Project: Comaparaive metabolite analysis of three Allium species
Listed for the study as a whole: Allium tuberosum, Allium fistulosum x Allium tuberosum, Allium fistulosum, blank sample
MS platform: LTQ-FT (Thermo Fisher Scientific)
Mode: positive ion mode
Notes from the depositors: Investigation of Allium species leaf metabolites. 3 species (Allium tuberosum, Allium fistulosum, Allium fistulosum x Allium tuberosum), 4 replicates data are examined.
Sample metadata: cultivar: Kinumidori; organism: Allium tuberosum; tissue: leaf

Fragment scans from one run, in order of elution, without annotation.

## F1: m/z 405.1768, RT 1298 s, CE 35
169.1025 [7.5]; 209.0041 [6.3]; 219.2349 [6.8]; 226.9099 [16.5]; 229.2714 [7.6]; 242.9439 [6.1]; 261.0522 [15.1]; 276.9221 [18.1]; 291.1520 [23.9]; 293.1579 [7.2]; 304.7799 [7.4]; 317.0854 [6.1]; 330.9583 [21.6]; 340.7159 [7.8]; 345.1922 [18.1]; 353.2313 [7.5]; 359.3347 [10.8]; 361.1520 [9.5]; 369.2171 [13.7]; 387.1564 [100.0]; 390.0688 [12.7]; 391.4695 [19.4]

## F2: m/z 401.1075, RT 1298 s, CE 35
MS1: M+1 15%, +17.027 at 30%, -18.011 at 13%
239.1000 [6.7]; 244.2489 [3.8]; 280.9770 [9.1]; 285.0082 [4.4]; 299.0588 [5.8]; 301.1877 [7.6]; 310.8284 [12.9]; 312.8990 [9.3]; 341.9045 [3.9]; 355.1962 [9.4]; 357.2193 [8.8]; 369.2719 [11.3]; 370.4001 [10.5]; 371.1372 [13.1]; 372.2686 [7.9]; 373.2573 [17.5]; 378.4375 [11.1]; 382.9459 [50.8]; 384.9665 [100.0]; 386.2172 [37.4]; 387.1513 [4.9]; 392.7833 [5.2]

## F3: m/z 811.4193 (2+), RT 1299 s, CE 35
665.7471 [4.6]; 666.4247 [9.2]; 680.0563 [50.8]; 681.0140 [8.0]; 722.6221 [16.3]; 723.5187 [3.4]; 727.6980 [5.4]; 736.5770 [100.0]; 737.4902 [19.4]; 787.8306 [8.4]; 788.5753 [13.7]; 793.1887 [8.8]; 793.8882 [3.5]; 802.0648 [5.8]; 994.4610 [4.1]; 1065.4446 [8.5]; 1066.5159 [4.2]; 1164.5238 [14.7]; 1165.5184 [11.5]; 1166.5228 [4.3]; 1221.5438 [5.5]; 1222.4980 [4.5]

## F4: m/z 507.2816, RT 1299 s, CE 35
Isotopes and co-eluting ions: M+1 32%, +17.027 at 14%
177.1665 [12.5]; 269.2254 [8.9]; 302.9923 [11.1]; 330.2645 [8.6]; 345.4093 [10.3]; 353.3221 [8.5]; 375.0695 [8.0]; 377.1086 [9.6]; 403.1557 [9.1]; 421.1553 [82.5]; 441.4135 [8.3]; 443.1319 [10.6]; 460.9959 [9.7]; 461.8535 [19.3]; 463.1978 [46.1]; 466.3208 [9.0]; 469.0590 [11.1]; 471.2011 [11.2]; 475.0656 [31.0]; 489.1008 [100.0]; 490.2103 [15.5]; 491.2564 [14.4]

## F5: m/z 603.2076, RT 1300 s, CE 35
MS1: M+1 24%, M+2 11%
348.1234 [5.0]; 417.1763 [3.0]; 445.1391 [1.2]; 506.1616 [5.9]; 586.1205 [100.0]

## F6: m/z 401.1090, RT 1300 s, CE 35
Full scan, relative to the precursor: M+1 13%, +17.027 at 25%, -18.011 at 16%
239.0133 [8.7]; 280.9697 [11.8]; 303.2355 [10.1]; 313.1520 [16.6]; 325.0724 [7.9]; 327.0894 [15.2]; 340.9001 [52.7]; 342.3575 [17.0]; 345.0671 [7.2]; 355.2664 [9.9]; 356.6970 [9.9]; 359.2484 [17.9]; 365.0630 [18.5]; 368.1690 [10.7]; 369.0337 [19.6]; 371.7407 [18.4]; 373.0844 [13.0]; 383.1059 [90.9]; 383.9739 [10.0]; 385.0685 [100.0]; 386.1104 [53.2]; 392.2404 [11.1]

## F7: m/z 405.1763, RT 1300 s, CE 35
136.9661 [7.3]; 167.0316 [6.1]; 226.9253 [7.6]; 241.2920 [7.4]; 261.3060 [12.9]; 277.1630 [27.9]; 291.0641 [20.7]; 292.0114 [8.3]; 302.9166 [10.7]; 315.1119 [8.0]; 329.2795 [11.6]; 331.1611 [29.9]; 345.0469 [18.8]; 369.4247 [16.6]; 370.0835 [9.7]; 377.0202 [12.6]; 384.9157 [9.2]; 387.0976 [100.0]; 388.0380 [8.8]; 389.1082 [12.3]; 390.1479 [7.2]; 395.8870 [10.7]

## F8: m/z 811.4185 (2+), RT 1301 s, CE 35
308.1897 [3.2]; 665.7354 [7.0]; 666.5038 [8.2]; 680.1011 [43.2]; 681.0082 [8.4]; 722.5605 [12.2]; 727.7350 [2.7]; 736.5737 [100.0]; 737.4730 [18.3]; 788.1095 [19.8]; 789.0639 [3.2]; 793.2870 [9.1]; 801.6860 [6.1]; 994.4737 [4.0]; 995.4597 [2.9]; 1065.5132 [6.3]; 1066.5024 [3.6]; 1164.5574 [15.7]; 1165.4972 [11.6]; 1166.5972 [3.4]; 1221.5648 [5.7]; 1222.5796 [5.1]

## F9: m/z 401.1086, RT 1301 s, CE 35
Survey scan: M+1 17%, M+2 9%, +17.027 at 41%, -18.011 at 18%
197.1664 [9.9]; 230.8780 [10.6]; 239.2537 [41.7]; 270.0538 [15.8]; 279.2359 [9.9]; 281.0767 [63.7]; 311.0838 [17.7]; 313.2233 [31.4]; 338.1020 [12.4]; 341.0837 [62.5]; 346.3789 [11.8]; 355.2012 [30.1]; 357.1272 [37.8]; 369.1491 [28.5]; 370.9554 [45.2]; 372.9961 [44.9]; 381.2308 [9.9]; 383.1889 [83.5]; 385.0968 [97.7]; 386.1177 [100.0]; 387.1120 [21.7]; 392.1846 [14.9]

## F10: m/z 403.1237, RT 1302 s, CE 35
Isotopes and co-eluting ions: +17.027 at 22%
137.0822 [12.8]; 155.1140 [71.7]; 181.1148 [11.5]; 201.1194 [27.9]; 221.1053 [16.5]; 249.1256 [29.0]; 259.0260 [13.9]; 288.9676 [12.5]; 328.0797 [28.3]; 329.0466 [13.9]; 337.0276 [13.4]; 342.9024 [47.8]; 352.9545 [30.1]; 359.2624 [16.1]; 366.0021 [30.4]; 371.2387 [38.0]; 375.2670 [25.5]; 385.1953 [100.0]; 386.9933 [80.8]; 388.3410 [27.8]; 393.9713 [14.1]; 395.3238 [25.3]

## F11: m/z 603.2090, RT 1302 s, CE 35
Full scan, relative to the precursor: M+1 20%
348.0422 [5.3]; 417.1972 [2.8]; 445.1559 [1.6]; 506.1409 [3.8]; 586.1487 [100.0]

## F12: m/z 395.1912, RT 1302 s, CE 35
147.1574 [12.5]; 188.9452 [34.8]; 202.0987 [11.8]; 233.0926 [13.9]; 249.1785 [12.3]; 251.1582 [12.4]; 255.2841 [13.3]; 290.9417 [39.4]; 292.7725 [12.0]; 305.1257 [13.2]; 311.0968 [20.4]; 336.9479 [15.0]; 348.9127 [27.9]; 351.0569 [27.5]; 363.1769 [16.3]; 367.1763 [39.9]; 368.3814 [15.2]; 377.1139 [100.0]; 378.8760 [71.6]; 380.0258 [61.8]; 381.0787 [28.4]; 386.1746 [22.0]

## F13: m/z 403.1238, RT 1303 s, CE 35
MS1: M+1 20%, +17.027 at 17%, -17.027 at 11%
155.1011 [45.6]; 191.2309 [22.5]; 221.1420 [45.3]; 246.2290 [16.4]; 247.2014 [18.7]; 249.1125 [100.0]; 259.0702 [51.5]; 289.9094 [19.9]; 301.0886 [21.5]; 328.0281 [21.7]; 328.9573 [16.9]; 342.7756 [35.8]; 349.1874 [28.2]; 353.0609 [27.5]; 358.8503 [49.1]; 360.9568 [52.5]; 371.0640 [48.5]; 373.3286 [23.4]; 375.3671 [18.7]; 385.0780 [84.4]; 387.0227 [55.6]; 388.6579 [44.3]

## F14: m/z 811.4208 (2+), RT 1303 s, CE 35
666.0947 [10.9]; 667.0266 [2.6]; 680.1252 [50.3]; 681.0696 [8.9]; 722.6518 [13.9]; 723.4271 [2.8]; 727.9726 [3.3]; 736.5743 [100.0]; 737.5151 [19.7]; 788.1180 [19.9]; 789.0310 [3.4]; 793.2245 [9.0]; 794.2202 [3.4]; 801.7911 [7.2]; 994.4227 [4.0]; 1065.5321 [6.6]; 1066.5415 [3.4]; 1164.5310 [16.7]; 1165.5184 [9.1]; 1166.5984 [4.2]; 1221.5658 [7.2]; 1222.5579 [3.7]

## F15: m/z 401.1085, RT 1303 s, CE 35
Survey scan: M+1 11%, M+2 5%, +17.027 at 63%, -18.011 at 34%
281.0278 [62.1]; 295.2708 [7.8]; 311.2787 [10.0]; 313.1527 [20.3]; 315.0232 [13.4]; 323.0380 [9.2]; 327.1407 [9.4]; 329.8253 [12.8]; 331.0486 [18.4]; 340.9464 [86.0]; 345.0240 [14.1]; 354.8886 [14.5]; 357.1566 [14.6]; 369.2072 [10.6]; 373.1320 [28.1]; 377.9676 [10.3]; 378.7997 [24.5]; 383.2180 [80.8]; 385.0998 [100.0]; 386.1054 [72.3]; 386.9352 [7.5]; 391.8235 [16.8]

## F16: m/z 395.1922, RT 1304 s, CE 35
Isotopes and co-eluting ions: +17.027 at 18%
189.1847 [20.4]; 203.1461 [16.5]; 215.2362 [20.7]; 249.0944 [23.5]; 251.1650 [20.8]; 261.0648 [21.8]; 272.9348 [25.6]; 290.9946 [17.7]; 305.3736 [20.8]; 310.9251 [25.3]; 323.2668 [47.2]; 337.0440 [23.9]; 352.9414 [20.5]; 363.4367 [43.9]; 365.6903 [19.1]; 366.8948 [35.5]; 372.3674 [15.9]; 377.0135 [100.0]; 378.9165 [61.6]; 379.9650 [87.7]; 381.0366 [42.5]; 386.0445 [19.6]

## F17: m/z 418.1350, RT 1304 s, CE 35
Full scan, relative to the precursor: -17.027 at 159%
145.1343 [4.0]; 177.1538 [34.1]; 207.0085 [4.9]; 287.1159 [5.0]; 313.1564 [16.0]; 314.0093 [3.3]; 318.2485 [3.6]; 343.1489 [3.5]; 359.7259 [6.1]; 363.3512 [4.4]; 371.9099 [3.8]; 373.2069 [100.0]; 374.2371 [22.5]; 375.2530 [4.0]; 382.4246 [5.5]; 384.0240 [6.2]; 387.1032 [5.1]; 388.3148 [3.8]; 390.2878 [8.3]; 393.3501 [4.3]; 400.1453 [31.4]; 404.0912 [5.5]

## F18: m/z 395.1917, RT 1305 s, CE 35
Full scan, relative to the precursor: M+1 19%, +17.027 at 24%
223.0300 [14.5]; 233.1773 [13.2]; 259.1809 [11.1]; 273.8416 [14.6]; 291.7613 [13.7]; 311.0114 [22.6]; 312.1744 [15.4]; 321.2339 [15.0]; 336.9449 [21.7]; 339.2609 [16.6]; 349.0782 [51.5]; 351.0690 [25.7]; 353.1359 [17.2]; 353.8676 [11.8]; 359.2725 [25.8]; 363.0446 [25.1]; 366.9690 [35.7]; 368.7567 [20.4]; 377.0417 [100.0]; 379.1569 [63.3]; 380.0455 [71.3]; 381.1279 [44.4]

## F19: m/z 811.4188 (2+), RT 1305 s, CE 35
308.2145 [2.9]; 665.7795 [6.3]; 666.5343 [8.1]; 680.1044 [47.5]; 681.0413 [9.5]; 722.6115 [11.5]; 727.6277 [4.0]; 736.6124 [100.0]; 737.5418 [14.3]; 787.8266 [10.0]; 788.5390 [13.8]; 793.1159 [6.3]; 794.0307 [4.8]; 802.0981 [4.6]; 994.4485 [4.1]; 1065.4810 [8.9]; 1066.6377 [3.5]; 1164.5828 [16.8]; 1165.5558 [11.8]; 1166.6472 [2.8]; 1221.5764 [6.8]; 1222.5505 [4.2]

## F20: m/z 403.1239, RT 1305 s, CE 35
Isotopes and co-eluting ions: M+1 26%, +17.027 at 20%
155.0809 [23.0]; 181.1752 [18.6]; 221.1712 [82.9]; 240.9846 [20.6]; 249.1392 [60.8]; 258.9957 [26.9]; 271.3044 [14.8]; 283.2326 [12.2]; 288.8793 [10.3]; 301.1161 [14.0]; 320.3061 [11.5]; 328.9938 [11.3]; 343.1215 [25.2]; 357.2488 [19.4]; 360.2163 [16.1]; 361.0839 [11.8]; 367.3411 [9.5]; 372.3879 [14.5]; 373.2965 [24.2]; 385.0514 [100.0]; 387.1758 [14.2]; 389.7596 [14.7]

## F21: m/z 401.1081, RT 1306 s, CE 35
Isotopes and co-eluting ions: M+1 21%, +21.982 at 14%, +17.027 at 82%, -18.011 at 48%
195.0760 [5.8]; 201.9942 [6.0]; 209.1122 [13.0]; 237.0610 [7.6]; 248.3018 [6.0]; 277.1210 [6.2]; 281.0361 [13.9]; 310.7517 [13.3]; 313.0461 [13.7]; 330.1589 [11.1]; 335.2207 [10.5]; 340.9374 [86.4]; 355.2330 [12.6]; 369.0717 [36.8]; 371.0673 [7.5]; 372.7387 [12.7]; 382.4141 [19.1]; 383.1061 [100.0]; 385.1231 [76.6]; 386.0539 [27.1]; 392.1084 [13.3]; 392.7885 [16.1]

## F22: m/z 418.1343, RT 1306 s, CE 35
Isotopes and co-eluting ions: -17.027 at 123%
177.1211 [10.9]; 236.2387 [2.3]; 270.2963 [3.6]; 273.1507 [3.9]; 299.2380 [3.9]; 302.9800 [3.0]; 311.8717 [4.7]; 326.2116 [2.7]; 329.1092 [3.7]; 331.3395 [8.1]; 343.1323 [4.9]; 358.0966 [4.0]; 373.1504 [100.0]; 374.3226 [19.9]; 377.0534 [2.1]; 380.3716 [3.5]; 382.3618 [3.9]; 389.8662 [2.7]; 391.3244 [2.6]; 395.9251 [2.3]; 399.9808 [11.1]; 401.6876 [7.6]

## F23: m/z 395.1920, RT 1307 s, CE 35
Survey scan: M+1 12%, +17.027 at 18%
127.0684 [3.6]; 129.0324 [9.7]; 146.8800 [18.7]; 213.1025 [3.9]; 230.1502 [9.9]; 231.0896 [21.8]; 233.0163 [3.4]; 248.9518 [22.4]; 311.0931 [2.4]; 315.3254 [4.0]; 322.8416 [2.7]; 333.0834 [5.7]; 341.0614 [11.8]; 349.0625 [6.7]; 354.0509 [2.6]; 358.9060 [14.6]; 363.2045 [2.3]; 367.0958 [2.7]; 377.1392 [100.0]; 379.0578 [5.9]; 380.0655 [11.6]; 380.9443 [2.7]

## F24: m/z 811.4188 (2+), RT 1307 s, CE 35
666.0610 [21.2]; 666.9794 [4.8]; 679.8383 [39.1]; 680.5621 [54.2]; 722.7281 [25.3]; 728.0936 [6.7]; 736.3468 [100.0]; 737.1035 [84.9]; 788.1022 [33.1]; 788.9774 [6.7]; 792.7916 [4.1]; 793.5830 [11.3]; 801.7423 [9.7]; 994.4160 [5.7]; 995.4125 [4.7]; 1065.5032 [13.7]; 1066.4406 [5.6]; 1164.5361 [27.2]; 1165.5387 [17.0]; 1166.5293 [6.4]; 1221.5391 [10.8]; 1222.5316 [8.1]

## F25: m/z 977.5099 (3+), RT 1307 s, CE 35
480.3124 [4.8]; 538.4354 [16.9]; 608.3400 [4.5]; 715.9630 [6.5]; 737.2342 [5.9]; 794.1557 [10.3]; 808.3901 [16.9]; 919.7258 [5.0]; 928.6306 [100.0]; 1053.1997 [3.9]; 1062.0009 [15.7]; 1062.6925 [5.7]; 1075.5013 [34.0]; 1076.5441 [11.4]; 1097.6260 [8.7]; 1162.0143 [4.3]; 1344.4808 [12.5]; 1379.9430 [82.5]; 1500.5836 [12.3]; 1501.5867 [6.5]; 1855.8153 [18.4]; 1856.8712 [10.7]

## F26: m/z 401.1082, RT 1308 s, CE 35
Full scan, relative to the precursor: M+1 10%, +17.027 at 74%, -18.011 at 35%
156.0149 [7.4]; 210.0039 [9.7]; 228.1919 [10.7]; 238.9921 [9.0]; 258.2754 [8.4]; 281.0785 [11.5]; 283.1035 [7.7]; 293.2030 [11.0]; 311.0713 [11.2]; 313.0432 [17.3]; 339.3735 [10.9]; 341.0214 [40.6]; 351.3616 [8.4]; 365.0871 [14.6]; 369.1444 [15.3]; 371.2167 [9.4]; 373.0527 [16.7]; 374.1653 [14.1]; 383.0997 [100.0]; 385.1061 [92.1]; 386.0722 [16.3]; 387.1460 [9.7]

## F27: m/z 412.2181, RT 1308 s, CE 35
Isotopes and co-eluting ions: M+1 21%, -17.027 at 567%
251.1063 [10.4]; 276.2696 [7.2]; 309.1776 [34.2]; 319.1811 [7.2]; 324.9605 [100.0]; 342.8573 [22.3]; 343.9054 [23.1]; 349.8401 [7.9]; 353.0895 [18.5]; 357.0673 [6.4]; 371.2198 [27.2]; 380.4242 [10.5]; 381.2862 [28.4]; 382.2057 [11.7]; 384.0732 [9.2]; 394.7213 [39.6]; 395.9660 [19.8]; 397.0914 [53.7]; 398.0298 [13.4]; 400.4100 [16.3]; 403.2279 [7.6]; 406.7463 [13.6]

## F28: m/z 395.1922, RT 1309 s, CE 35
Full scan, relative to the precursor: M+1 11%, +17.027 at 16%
164.9944 [8.4]; 207.1733 [6.6]; 215.0628 [16.3]; 227.2694 [7.8]; 230.9632 [11.7]; 238.1340 [9.0]; 275.2079 [9.8]; 293.3108 [6.1]; 294.1415 [5.8]; 312.0158 [6.2]; 324.1479 [6.3]; 333.1028 [8.2]; 336.0419 [10.8]; 338.0999 [10.7]; 363.2322 [31.5]; 365.0639 [9.2]; 377.2068 [100.0]; 378.8833 [40.6]; 379.9358 [95.5]; 381.1269 [5.7]; 385.8896 [21.3]; 390.9499 [7.3]

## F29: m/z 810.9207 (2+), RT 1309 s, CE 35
308.1862 [3.9]; 666.0817 [22.4]; 679.8477 [48.7]; 680.5146 [40.6]; 722.6703 [20.4]; 728.0594 [8.2]; 736.3625 [100.0]; 737.0351 [78.3]; 788.0911 [28.1]; 788.9395 [3.6]; 792.7015 [4.3]; 793.5715 [15.1]; 801.6396 [3.9]; 994.4924 [5.4]; 995.4365 [3.3]; 1065.4662 [10.6]; 1066.4985 [5.0]; 1164.5447 [27.0]; 1165.5277 [15.1]; 1166.5000 [3.5]; 1221.5844 [12.4]; 1222.6608 [6.0]

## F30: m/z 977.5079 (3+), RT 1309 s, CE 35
480.4326 [7.8]; 538.4095 [11.8]; 737.4064 [4.8]; 793.9908 [10.5]; 808.3869 [19.2]; 903.3170 [4.7]; 919.8046 [8.4]; 928.6099 [100.0]; 1061.9460 [18.9]; 1062.5959 [6.1]; 1075.4980 [37.3]; 1076.5125 [7.8]; 1097.4552 [7.4]; 1098.1470 [4.1]; 1161.8822 [4.0]; 1245.5925 [3.9]; 1344.5118 [13.4]; 1379.8352 [90.2]; 1500.6761 [17.4]; 1501.6615 [3.7]; 1855.8416 [17.6]; 1856.8490 [8.7]
